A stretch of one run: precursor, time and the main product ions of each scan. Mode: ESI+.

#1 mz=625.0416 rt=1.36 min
mz,intensity
331.9543,5
393.9715,6
413.9766,4
415.9717,3
455.9898,3
475.9963,4
477.9914,8
540.0053,21
541.0082,4
558.0127,7
559.0170,3
622.0287,100
623.0306,36

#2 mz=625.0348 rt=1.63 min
mz,intensity
125.9925,2
287.9517,3
331.9550,3
351.9617,3
393.9705,5
413.9795,4
415.9743,2
455.9870,4
457.9832,2
475.9941,5
477.9922,7
478.9880,3
540.0060,15
541.0080,4
558.0176,6
622.0292,100
623.0313,34

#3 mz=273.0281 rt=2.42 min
mz,intensity
80.0145,5
82.0292,4
85.9510,4
91.0575,4
92.0509,39
92.0731,4
93.0407,5
105.0350,4
108.0452,100
109.0482,11
110.0612,12
116.0281,9
121.0968,4
133.1047,4
156.0123,17
156.0995,8
158.0090,7
171.1216,4

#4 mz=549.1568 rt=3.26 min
mz,intensity
104.1125,7
121.0924,8
154.0906,7
181.0533,15
182.0556,19
183.0566,10
197.1276,7
239.1069,8
268.1294,7
291.1592,8
293.1607,8
317.2022,7
319.0315,7
337.1001,9
365.1493,8
432.4990,7
546.8008,8
549.1530,100

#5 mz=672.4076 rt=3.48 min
mz,intensity
89.0600,7
137.0598,8
149.0647,6
151.0399,12
151.0749,9
163.0841,6
181.0499,100
182.0549,12
199.0590,12
227.1072,6
259.1343,6
285.1026,6
313.0918,6
325.0935,13
331.1544,6
341.1126,6
343.1047,6
347.1935,6

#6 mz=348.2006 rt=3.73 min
mz,intensity
95.0802,34
107.0871,34
109.0624,34
109.1024,72
111.0824,43
115.0620,39
125.0958,36
131.0860,53
145.1009,49
150.9525,34
151.1116,61
155.1036,34
157.1013,36
183.0882,38
185.1120,36
193.1567,100
211.1658,44
333.2054,68

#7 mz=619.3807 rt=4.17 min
mz,intensity
125.9915,8
204.9759,8
274.9343,13
289.9448,15
331.9505,20
351.9622,9
393.9726,23
395.9677,9
413.9762,19
415.9698,15
455.9893,19
457.9839,9
475.9930,24
477.9874,47
540.0058,100
541.0028,8
558.0164,39
619.3787,12

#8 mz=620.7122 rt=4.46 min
mz,intensity
133.0861,10
267.9390,9
289.9464,8
290.9241,9
309.9529,7
331.9550,16
351.9602,7
353.9604,11
393.9711,39
413.9759,14
415.9742,16
455.9855,19
475.9937,35
477.9880,36
540.0052,100
541.0080,16
558.0170,26
559.0179,9

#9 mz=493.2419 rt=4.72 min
mz,intensity
101.0408,6
107.0858,11
111.0412,6
120.0319,6
125.1002,12
147.0738,6
181.1210,6
189.1267,8
197.0968,6
220.0975,7
249.1083,9
286.3033,8
289.1476,6
305.1391,7
336.1798,7
406.2710,7
491.2859,14
493.2388,100

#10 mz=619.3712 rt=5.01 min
mz,intensity
189.1059,8
245.9358,8
289.9439,11
290.9303,13
331.9549,18
351.9621,9
353.9577,8
393.9703,36
413.9761,23
415.9687,18
455.9859,37
457.9867,14
475.9949,23
477.9880,57
540.0059,100
541.0084,9
558.0175,39
619.3781,15

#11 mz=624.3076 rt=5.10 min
mz,intensity
290.9268,3
351.9569,2
353.9550,2
393.9708,5
415.9694,3
455.9858,3
475.9958,5
477.9895,9
540.0052,14
541.0064,3
558.0181,5
622.0292,100
624.3015,2

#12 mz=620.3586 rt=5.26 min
mz,intensity
227.1271,14
269.9404,8
290.9262,8
291.9394,11
329.9626,8
331.9514,14
351.9620,12
393.9709,23
413.9748,14
415.2321,8
415.9713,16
455.9878,27
475.9922,24
477.9881,37
478.9866,8
540.0056,100
541.0031,8
558.0141,33

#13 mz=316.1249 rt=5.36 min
mz,intensity
82.0401,3
105.0349,65
106.0349,7
109.1004,3
133.0990,3
134.1038,4
149.0603,100
150.0627,13
150.0901,3
154.9448,4
167.0099,4
179.0261,4
237.1373,4
246.0827,6
270.2802,3

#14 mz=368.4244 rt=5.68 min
mz,intensity
74.8993,7
95.0743,9
124.1377,7
131.0952,7
135.0764,7
165.1031,7
186.0670,9
193.1081,7
205.9591,7
221.1092,7
257.1506,7
261.1675,7
268.2627,25
280.1837,7
287.1822,5
321.2978,7
349.2039,7
368.4247,100

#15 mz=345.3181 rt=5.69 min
mz,intensity
79.0608,10
95.0864,14
96.0575,6
107.0879,10
147.1187,8
173.1203,8
179.0846,6
229.0109,7
255.1872,6
255.2319,100
256.1648,6
256.2114,7
256.2365,28
257.2401,10
282.2768,42
293.9080,7
326.3110,6
327.3142,6

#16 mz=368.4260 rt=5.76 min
mz,intensity
113.0608,7
133.0589,7
195.1374,8
206.1250,6
210.9563,7
265.1282,7
268.2655,8
273.1321,7
282.2752,5
294.0892,6
341.1203,8
365.1496,7
368.4232,100

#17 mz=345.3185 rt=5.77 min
mz,intensity
81.0699,6
147.0802,7
152.0653,5
153.0725,14
196.0807,7
205.1883,8
216.0337,8
228.0986,6
233.0422,12
251.0473,12
255.2315,100
256.2344,14
256.2733,8
282.2808,22
283.2806,16
327.0757,40
328.0781,20
329.0979,7

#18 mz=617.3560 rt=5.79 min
mz,intensity
97.1046,37
123.0794,43
165.0623,32
183.1045,34
189.1066,42
227.1275,100
227.2695,37
239.1605,36
245.1387,48
263.1604,40
327.1968,36
379.2181,36
413.9796,33
415.2278,40
475.9838,49
477.9876,47
540.0022,98
558.0177,39

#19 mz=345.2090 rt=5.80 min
mz,intensity
77.0412,8
95.0814,7
103.0890,7
107.0839,7
109.1046,7
125.0602,7
126.0577,7
133.1048,7
219.1180,7
229.0352,7
233.0414,8
240.2378,7
255.2330,100
256.2355,20
282.2799,23
326.3004,8
327.0779,12
343.3747,6

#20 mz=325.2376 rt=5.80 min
mz,intensity
79.0520,79
95.0853,88
117.0358,81
121.0158,81
152.0606,79
165.0930,76
189.0480,86
189.1630,100
229.1011,57
251.1191,88
298.9930,79
307.1783,71

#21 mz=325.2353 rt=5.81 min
mz,intensity
95.0902,85
102.0564,100
125.1093,62
135.1157,56
181.1829,87
209.1178,85
226.1241,79
281.2956,85
282.3013,95

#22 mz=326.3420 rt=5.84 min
mz,intensity
85.0286,5
93.0720,9
97.0790,5
107.0921,4
109.0983,5
129.0761,4
156.1469,4
171.0182,5
173.1387,4
196.1085,5
197.1920,4
250.1921,5
280.2839,4
326.3419,100

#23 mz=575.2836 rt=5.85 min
mz,intensity
89.0600,11
90.0645,9
99.0808,10
109.0991,9
129.0651,9
137.1022,9
153.0947,10
189.1137,16
211.0976,11
271.1838,9
277.1355,10
280.0505,10
297.2497,10
363.2417,9
381.2370,9
443.2020,9
495.3248,10
575.2833,100

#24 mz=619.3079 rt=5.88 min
mz,intensity
227.1280,8
289.9472,9
331.9527,12
351.9589,14
353.9553,8
393.9688,15
395.9666,8
413.9773,12
415.9747,11
455.9872,17
457.9828,9
475.9907,12
477.9886,31
499.3576,8
540.0051,67
558.0153,25
559.0125,8
619.3099,100

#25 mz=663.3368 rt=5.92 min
mz,intensity
81.0762,8
83.0516,7
127.0726,6
143.0889,9
147.0813,6
175.1149,8
193.1582,6
227.1311,8
268.1199,6
283.1385,6
285.1862,6
309.1396,6
313.0102,6
335.2390,6
357.1946,6
431.2498,7
543.3906,15
663.3338,100

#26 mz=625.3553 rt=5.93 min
mz,intensity
109.1016,4
227.1294,4
287.9473,3
290.9300,3
309.9484,4
331.9495,5
391.9799,3
393.9725,4
394.9708,3
475.9948,5
477.9948,7
540.0081,15
541.0129,6
558.0171,5
622.0283,100
623.0329,41
623.3789,4
625.3558,12

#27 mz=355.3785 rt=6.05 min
mz,intensity
93.0695,12
105.0657,13
107.0900,13
113.0897,11
115.0407,11
178.1239,11
230.0307,17
269.2034,11
269.2481,18
282.2808,9
296.2883,14
353.1891,10
355.3769,100

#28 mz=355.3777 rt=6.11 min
mz,intensity
90.0929,24
135.0464,21
171.0463,19
269.2487,71
296.2921,34
338.3463,19
355.3756,100

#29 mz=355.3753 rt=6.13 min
mz,intensity
91.0546,23
95.0900,23
99.0608,22
102.0946,15
107.0839,19
133.0705,19
163.1212,22
181.9558,22
209.1065,20
216.9832,19
269.2484,73
283.2709,27
296.2941,46
339.2399,23
355.3760,100

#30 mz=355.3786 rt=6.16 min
mz,intensity
117.0723,39
123.0838,46
189.0918,45
191.1429,40
216.0834,45
217.0887,40
248.2267,34
268.2437,41
269.2463,100
283.2633,83
294.3145,72
296.2953,88
297.2977,47
310.3345,60
319.1882,37
353.3489,34

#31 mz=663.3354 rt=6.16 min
mz,intensity
95.0899,5
127.1107,8
133.0887,5
163.1159,5
171.0950,4
175.1148,5
184.0758,6
189.1154,5
315.1840,5
317.2126,5
337.1905,5
342.2429,5
415.2637,4
459.2616,4
543.3864,5
661.3907,7
661.4453,43
663.3349,100

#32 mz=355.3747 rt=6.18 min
mz,intensity
81.0743,18
102.0913,21
119.0838,21
147.8369,23
269.2150,18
269.2477,100
282.2742,20
283.2640,31
284.2648,16
296.2960,22
297.1459,22
310.3023,24
353.2664,17
353.3480,33
355.3752,91

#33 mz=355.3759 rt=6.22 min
mz,intensity
95.0451,20
97.1005,25
105.0880,26
163.1132,20
177.0542,20
193.0969,26
209.0801,23
269.2478,28
283.1534,30
296.2938,13
310.3093,13
355.3752,100

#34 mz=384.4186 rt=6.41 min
mz,intensity
91.0537,6
97.0535,6
109.1035,4
142.9387,6
175.1121,6
186.9890,5
245.0664,6
290.1102,6
295.2634,8
297.2784,13
312.9922,7
324.3246,13
325.3315,4
337.3239,6
382.3380,7
382.4096,19
384.4190,100

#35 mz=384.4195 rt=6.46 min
mz,intensity
91.0613,8
95.1054,7
97.0672,7
123.1188,6
141.1397,7
145.1207,8
151.0724,7
184.2082,7
273.0793,7
283.3058,7
295.2615,12
297.2801,27
298.2831,10
324.3270,66
325.3279,24
350.2094,8
382.4024,63
384.4185,100

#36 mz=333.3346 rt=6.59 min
mz,intensity
91.0557,95
92.0592,6
240.2691,100
241.2719,21
242.2738,2
333.3352,19

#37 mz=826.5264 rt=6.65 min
mz,intensity
87.0460,8
89.0610,10
107.0715,7
113.0611,7
133.0893,21
144.0790,7
168.1054,8
177.1137,14
261.1258,7
265.1606,8
283.2633,100
284.2667,20
313.2715,14
327.2023,8
640.7265,7
823.2668,7
823.4888,7
824.4462,10

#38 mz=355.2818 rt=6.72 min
mz,intensity
99.0629,7
102.0965,9
151.1042,7
181.0926,7
277.1850,7
284.2637,5
309.3320,6
324.3224,22
353.3130,5
353.3525,33
355.2809,100

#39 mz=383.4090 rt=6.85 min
mz,intensity
85.0579,8
97.0986,6
123.0418,8
123.1192,6
140.0017,7
149.1353,7
239.1286,8
267.1847,7
267.2677,6
275.2754,7
297.2776,30
308.9888,8
311.3008,8
324.3261,100
325.3311,11
354.0698,6
381.3797,8
383.4074,60

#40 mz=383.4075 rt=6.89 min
mz,intensity
93.0696,9
95.0824,7
105.0678,9
121.0547,7
183.0830,10
215.0455,9
236.1356,9
252.0494,8
262.1631,10
297.2762,95
311.2966,15
312.2968,6
324.2536,8
324.3274,100
325.3287,34
381.3750,8
383.4089,66

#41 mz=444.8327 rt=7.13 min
mz,intensity
97.0643,8
109.1013,9
123.1235,8
137.1394,9
159.1195,10
177.9829,10
193.1155,9
204.9229,8
234.9586,9
278.2303,9
309.2779,17
310.2835,18
311.2943,100
312.2968,17
325.3152,12
397.0716,16
399.1218,9
442.1479,8

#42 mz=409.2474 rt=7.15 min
mz,intensity
105.0349,20
106.0355,7
123.0880,7
129.9599,9
135.0459,26
173.1465,7
195.1391,7
217.1942,7
219.0729,10
234.0931,28
235.0934,7
262.0863,100
263.0911,20
280.0964,60
281.0970,11
311.2940,12
327.0761,15
392.1710,7

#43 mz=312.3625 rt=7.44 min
mz,intensity
77.0359,2
79.0201,2
85.8698,2
92.0292,2
107.0529,2
135.0445,11
136.0467,2
137.0485,2
139.0701,2
146.0745,5
161.0960,16
162.1019,7
178.0361,2
186.1104,2
203.1082,2
237.2414,2
254.1416,2
312.3618,100

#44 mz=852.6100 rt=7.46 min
mz,intensity
101.9818,11
117.0960,11
155.1058,10
167.1060,10
175.1516,10
184.0688,13
223.1363,9
232.1284,14
265.1637,10
327.2505,12
339.3203,15
341.4034,13
347.2581,10
476.2864,10
509.3648,11
849.5403,15
849.6036,15
852.6049,100

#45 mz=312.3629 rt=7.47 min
mz,intensity
109.0318,2
123.0844,2
135.0450,15
136.0505,2
146.0709,4
147.0802,2
153.0000,2
161.0961,20
162.0993,4
177.0542,4
202.1162,2
203.1175,3
214.9987,2
312.3619,100

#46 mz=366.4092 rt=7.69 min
mz,intensity
83.0868,2
197.0562,1
212.2510,2
217.0211,2
310.1800,2
324.3235,5
352.3837,1
364.3886,3
366.4090,100

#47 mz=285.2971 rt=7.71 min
mz,intensity
82.0742,28
97.0514,47
97.1023,27
99.0747,29
102.0915,45
109.1016,50
115.0747,31
121.1033,27
130.1245,29
132.0933,25
139.0042,29
149.0597,28
149.1336,21
172.1685,19
200.2093,26
242.2413,44
285.2949,100

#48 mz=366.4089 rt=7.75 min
mz,intensity
85.1001,1
97.0985,1
103.0079,1
118.9955,1
168.9739,1
203.1761,1
219.1337,1
307.1568,1
324.3271,2
364.3966,1
366.4089,100

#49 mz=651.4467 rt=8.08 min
mz,intensity
94.9172,11
129.0693,10
133.0887,14
211.0661,10
213.1078,9
227.1286,22
227.2004,14
283.2585,25
339.2359,10
350.2132,10
395.2014,19
463.3429,11
477.3321,10
477.3600,23
478.3659,10
505.3524,10
649.4374,31
651.4449,100

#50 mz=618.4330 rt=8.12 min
mz,intensity
133.0891,75
189.1509,15
331.9557,20
351.9579,27
353.9529,17
393.9743,22
415.9719,28
421.2412,16
427.3557,15
455.9886,14
465.2759,16
475.9979,19
477.9902,37
499.3485,14
540.0058,100
558.0199,26
613.3440,15
616.4280,15

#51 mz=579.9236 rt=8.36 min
mz,intensity
81.0725,17
115.1148,27
173.1526,39
175.1310,25
231.0315,19
235.1267,17
244.2149,17
255.2336,100
256.2349,29
263.8682,17
283.2633,45
294.1880,17
321.1657,19
369.2568,24
371.2423,35
518.4504,18
577.4021,81
578.4096,18

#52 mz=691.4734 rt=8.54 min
mz,intensity
117.0852,13
123.0815,14
156.1343,13
157.1213,38
227.1262,26
228.1266,21
255.1210,18
309.2788,39
310.2752,17
333.2689,13
347.2211,16
363.2149,15
371.2542,23
397.2172,17
688.4517,19
688.4872,17
689.4714,25
691.4733,100

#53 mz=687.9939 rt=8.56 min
mz,intensity
151.1140,48
157.1235,100
167.0664,54
181.0782,39
189.1133,38
223.1292,42
227.1253,39
247.1270,44
295.2067,38
309.2768,46
359.2596,38
371.2422,45
429.2853,56
431.2840,60
469.3218,46
517.3477,41
685.4376,97
686.4421,62

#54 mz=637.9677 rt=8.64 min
mz,intensity
115.1144,19
117.0904,15
121.0656,13
173.1536,49
231.1992,16
255.2309,19
281.2501,20
283.2621,100
284.2688,24
297.2772,14
309.2793,39
310.2874,34
311.2931,13
331.2147,17
429.2791,13
483.3630,27
635.4518,23
636.4658,15

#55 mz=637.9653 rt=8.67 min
mz,intensity
117.0917,26
173.1530,81
174.1561,31
209.0775,23
283.2633,100
284.2641,34
309.2791,57
311.2173,32
311.2905,24
368.4180,28
371.2384,31
387.2851,22
412.3644,24
429.2775,28
441.2920,29
543.3838,24
635.4442,49
636.4460,31

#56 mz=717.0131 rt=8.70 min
mz,intensity
87.0462,26
115.0779,28
117.0939,35
127.0770,23
157.1225,100
175.1322,52
215.1658,35
233.1715,26
249.1154,23
331.2436,26
371.2414,29
389.2540,26
415.2401,24
431.1971,25
533.3839,25
561.4011,31
680.4559,24
715.4698,54

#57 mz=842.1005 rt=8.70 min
mz,intensity
99.0809,56
117.0923,100
171.1413,39
175.1348,85
233.1756,97
291.2131,55
331.2112,54
368.4282,71
389.2561,44
421.3242,34
447.2920,46
505.3367,47
563.3745,46
621.4140,67
679.4597,46
737.5110,40
738.4977,34
796.5472,36

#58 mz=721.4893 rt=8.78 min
mz,intensity
171.1348,25
211.0928,12
233.1736,25
239.1268,27
255.1565,13
265.1458,12
313.1969,13
313.2691,12
341.2675,16
389.2435,13
465.2485,13
505.3432,21
533.3835,22
535.3748,14
679.4529,12
718.4939,12
719.5037,44
721.4845,100

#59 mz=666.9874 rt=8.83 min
mz,intensity
115.0742,29
115.1132,52
117.0926,67
173.1541,100
199.1750,28
233.1788,48
283.2640,36
307.2447,40
309.2805,98
310.2863,38
311.2208,34
311.2931,80
371.2421,29
429.2813,29
487.3227,34
563.3806,27
663.4760,55
664.4788,41

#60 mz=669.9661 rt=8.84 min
mz,intensity
115.1139,13
165.0902,5
171.1357,8
173.1547,14
209.0731,5
231.1995,6
283.2650,6
311.2935,11
347.2273,5
361.2335,11
417.2310,5
427.3037,6
430.2852,6
485.3741,7
505.3342,7
561.3953,8
667.5543,6
669.9675,100

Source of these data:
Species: Homo sapiens
Mass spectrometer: maXis
This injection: method: reverse phase C18, ESI positive, maXis Impact HD; extract: methanol 100%; side: Right; time: clinic visit; clinical group: transplant recipients, chronic illness; treatment: immunosuppressant therapy after organ transplant; material: hand skin swab
Title: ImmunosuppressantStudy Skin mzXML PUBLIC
